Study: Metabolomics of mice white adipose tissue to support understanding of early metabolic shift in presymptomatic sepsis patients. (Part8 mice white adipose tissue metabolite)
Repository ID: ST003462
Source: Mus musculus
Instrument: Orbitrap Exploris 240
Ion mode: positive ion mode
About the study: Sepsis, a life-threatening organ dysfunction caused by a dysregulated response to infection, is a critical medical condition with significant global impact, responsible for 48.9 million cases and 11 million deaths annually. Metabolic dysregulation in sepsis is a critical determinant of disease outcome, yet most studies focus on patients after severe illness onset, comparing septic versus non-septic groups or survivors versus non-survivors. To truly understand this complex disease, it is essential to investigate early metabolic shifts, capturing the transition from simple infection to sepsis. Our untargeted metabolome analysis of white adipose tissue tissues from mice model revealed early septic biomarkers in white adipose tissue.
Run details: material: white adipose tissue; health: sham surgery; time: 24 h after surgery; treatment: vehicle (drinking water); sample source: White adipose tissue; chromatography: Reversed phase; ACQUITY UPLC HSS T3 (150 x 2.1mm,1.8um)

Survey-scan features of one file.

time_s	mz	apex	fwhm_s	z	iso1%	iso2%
417	199.180	3.0e5	23	-	-	-
417	702.367	2.4e5	3	-	-	-
417	690.317	2.1e5	2	-	-	-
417	416.285	1.6e5	3	-	-	-
417	245.100	1.3e5	33	-	-	-
418	453.344	4.5e5	3	-	-	-
418	182.190	3.6e5	2	-	-	-
418	115.075	3.4e5	11	-	-	-
418	933.288	3.3e5	3	-	-	-
418	562.344	1.4e5	3	-	-	-
419	536.338	5.5e5	3	2	60	-
419	672.976	4.6e5	3	-	-	-
419	231.135	2.6e5	3	-	-	-
419	673.378	2.5e5	3	-	-	-
419	430.265	2.3e5	3	-	-	-
419	672.776	1.9e5	3	-	-	-
419	933.582	1.7e5	3	-	-	-
419	933.408	1.3e5	3	-	-	-
419	401.262	7.4e5	3	2	54	-
419	84.960	2.0e5	107	-	-	-
419	96.044	7.3e4	9	-	-	-
419	131.961	7.2e4	9	-	-	-
419	283.263	6.9e4	9	-	-	-
419	115.037	6.7e4	9	-	-	-
420	763.402	8.1e5	3	-	-	-
420	763.479	7.7e5	3	-	-	-
420	763.556	7.6e5	3	-	-	-
420	763.172	7.0e5	3	-	-	-
420	902.018	5.8e5	3	-	-	-
420	827.102	5.7e5	3	-	-	-
420	826.685	5.7e5	3	3	161	-
420	901.928	5.6e5	3	-	-	-
420	708.946	4.9e5	3	-	-	-
420	827.185	4.6e5	3	-	-	-
420	901.837	4.6e5	3	-	-	-
420	763.096	4.2e5	3	-	-	-
420	902.110	4.1e5	3	-	-	-
420	901.747	3.6e5	3	-	-	-
420	902.292	3.5e5	2	-	-	-
420	902.202	3.4e5	3	-	-	-
420	826.603	2.9e5	3	-	-	-
420	763.710	2.5e5	3	-	-	-
420	767.476	2.4e5	3	-	-	-
420	709.018	2.4e5	4	-	-	-
420	767.628	2.3e5	3	-	-	-
420	767.550	1.8e5	3	-	-	-
420	763.017	1.5e5	3	-	-	-
420	765.093	1.5e5	4	-	-	-
420	344.254	1.5e5	6	-	-	-
420	281.196	1.4e5	6	-	-	-
420	584.357	1.3e5	3	-	-	-
420	141.102	1.1e5	33	-	-	-
420	344.228	1.1e5	19	-	-	-
420	578.374	1.0e5	6	-	-	-
420	187.133	8.3e4	8	-	-	-
420	236.072	8.1e4	10	-	-	-
420	159.982	7.6e4	18	-	-	-
421	763.249	8.2e5	3	-	-	-
421	763.633	6.8e5	3	-	-	-
421	299.110	4.5e5	3	-	-	-
421	277.128	4.3e5	2	-	-	-
421	535.804	3.9e5	3	-	-	-
421	708.874	3.5e5	3	-	-	-
421	827.269	3.4e5	3	-	-	-
421	195.099	3.2e5	3	-	-	-
421	763.788	2.5e5	3	-	-	-
421	831.179	2.3e5	3	3	102	-
421	197.078	1.8e5	3	-	-	-
421	606.370	1.6e5	4	-	-	-
421	139.112	1.1e5	9	-	-	-
421	843.110	1.0e5	3	-	-	-
421	313.310	6.2e4	8	-	-	-
421	796.004	6.7e5	3	-	-	-
421	795.431	5.1e5	3	-	-	-
421	227.212	4.9e5	3	-	-	-
421	796.146	4.6e5	2	-	-	-
421	696.379	4.1e5	3	-	-	-
421	219.123	4.1e5	3	-	-	-
421	788.913	3.7e5	3	-	-	-
421	789.248	2.5e5	3	-	-	-
421	788.747	2.4e5	3	3	133	-
421	760.825	2.3e5	3	-	-	-
421	696.130	2.3e5	3	2	133	-
421	818.161	1.9e5	3	-	-	-
421	241.105	1.9e5	3	-	-	-
421	628.383	1.4e5	4	2	62	-
421	157.086	1.4e5	3	-	-	-
421	140.107	1.1e5	6	-	-	-
421	100.112	1.0e5	17	-	-	-
421	535.344	8.0e4	5	-	-	-
421	90.091	7.4e4	8	-	-	-
421	213.160	7.2e4	14	-	-	-
421	217.068	7.0e4	9	-	-	-
421	244.154	6.4e4	3	-	-	-
421	89.964	6.3e4	9	-	-	-
422	696.254	4.3e5	3	2	57	-
422	696.503	3.7e5	3	-	-	-
422	928.170	3.3e5	3	-	-	-
422	818.056	3.2e5	3	-	-	-
422	779.294	2.8e5	3	-	-	-
422	116.107	2.4e5	4	-	-	-
422	778.764	2.4e5	3	3	117	-
422	928.336	2.2e5	3	-	-	-
422	474.291	2.2e5	3	-	-	-
422	744.055	1.6e5	3	-	-	-
422	772.385	1.5e5	3	-	-	-
422	87.080	1.4e5	35	-	-	-
422	117.055	9.2e4	9	-	-	-
422	102.128	8.3e4	13	-	-	-
422	193.122	7.5e4	9	-	-	-
422	246.170	6.9e4	3	-	-	-
422	248.900	6.3e4	9	-	-	-
423	529.330	5.9e5	3	2	66	-
423	212.176	3.1e5	3	-	-	-
423	183.102	3.0e5	40	-	-	-
423	123.080	1.9e5	34	-	-	-
423	779.246	1.6e5	4	-	-	-
423	99.044	1.5e5	15	-	-	-
423	818.206	1.4e5	5	-	-	-
423	169.122	1.3e5	7	-	-	-
423	779.150	1.3e5	5	-	-	-
423	710.639	1.2e5	3	-	-	-
423	376.226	1.1e5	3	-	-	-
423	249.170	1.0e5	4	-	-	-
423	650.397	9.5e4	3	-	-	-
423	143.118	9.1e4	3	-	-	-
423	231.159	9.1e4	5	-	-	-
423	72.044	7.6e4	9	-	-	-
423	86.060	7.3e4	8	-	-	-
423	298.878	6.4e4	5	-	-	-
423	166.086	6.3e4	4	-	-	-
423	203.121	6.4e5	4	1	12	-
423	213.110	2.8e5	3	-	-	-
423	158.118	2.7e5	4	-	-	-
423	111.117	2.5e5	3	-	-	-
423	141.091	2.4e5	7	-	-	-
423	774.215	2.4e5	2	-	-	-
423	774.014	2.1e5	3	-	-	-
423	967.516	2.1e5	3	-	-	-
423	811.728	2.0e5	3	-	-	-
423	69.070	2.0e5	5	-	-	-
423	710.389	1.7e5	4	-	-	-
423	710.515	1.7e5	4	-	-	-
423	225.110	1.3e5	32	-	-	-
423	181.083	1.2e5	3	-	-	-
423	83.060	9.5e4	19	-	-	-
423	278.888	8.6e4	17	-	-	-
423	271.115	8.4e4	8	-	-	-
423	159.102	7.0e4	4	-	-	-
424	364.233	5.3e5	3	-	-	-
424	617.328	3.2e5	3	-	-	-
424	707.887	2.1e5	4	-	-	-
424	368.216	1.6e5	4	-	-	-
424	346.234	1.4e5	4	-	-	-
424	221.138	1.2e5	4	-	-	-
424	342.249	1.1e5	5	-	-	-
425	721.033	6.9e5	3	3	93	-
425	325.222	6.4e5	5	1	17	-
425	453.344	3.7e5	3	-	-	-
425	707.637	2.6e5	3	-	-	-
425	602.295	2.1e5	3	-	-	-
425	347.204	1.5e5	4	-	-	-
425	243.122	7.6e4	4	-	-	-
425	201.112	7.6e4	4	-	-	-
425	846.065	2.4e5	6	-	-	-
425	252.079	2.1e5	3	-	-	-
425	940.072	1.2e5	3	-	-	-
425	846.368	1.1e5	3	-	-	-
426	827.434	4.0e5	3	2	65	-
426	846.166	2.5e5	3	-	-	-
426	702.390	2.5e5	3	-	-	-
426	702.591	2.4e5	3	-	-	-
426	769.061	2.3e5	4	-	-	-
426	769.333	1.9e5	3	-	-	-
426	846.265	1.5e5	5	-	-	-
426	181.122	1.4e5	17	-	-	-
426	759.393	1.2e5	3	-	-	-
426	199.133	9.6e4	14	-	-	-
427	511.328	8.2e5	3	2	54	-
427	88.022	5.8e5	3	-	-	-
427	245.138	4.5e5	3	-	-	-
427	285.131	4.0e5	3	-	-	-
427	859.975	3.4e5	3	-	-	-
427	845.966	3.0e5	3	-	-	-
427	859.725	2.4e5	3	-	-	-
427	769.243	2.0e5	5	-	-	-
427	207.099	1.9e5	3	-	-	-
427	684.132	1.4e5	3	-	-	-
427	705.307	9.3e4	3	-	-	-
427	258.170	6.6e4	4	-	-	-
427	481.400	4.9e5	3	-	-	-
427	228.232	2.7e5	4	-	-	-
427	343.136	2.6e5	3	-	-	-
427	306.155	2.3e5	3	-	-	-
427	619.327	1.7e5	3	-	-	-
427	773.722	1.4e5	3	-	-	-
427	769.425	1.4e5	5	-	-	-
427	229.107	1.3e5	3	-	-	-
428	564.281	6.2e5	3	3	91	-
428	280.238	4.9e5	3	-	-	-
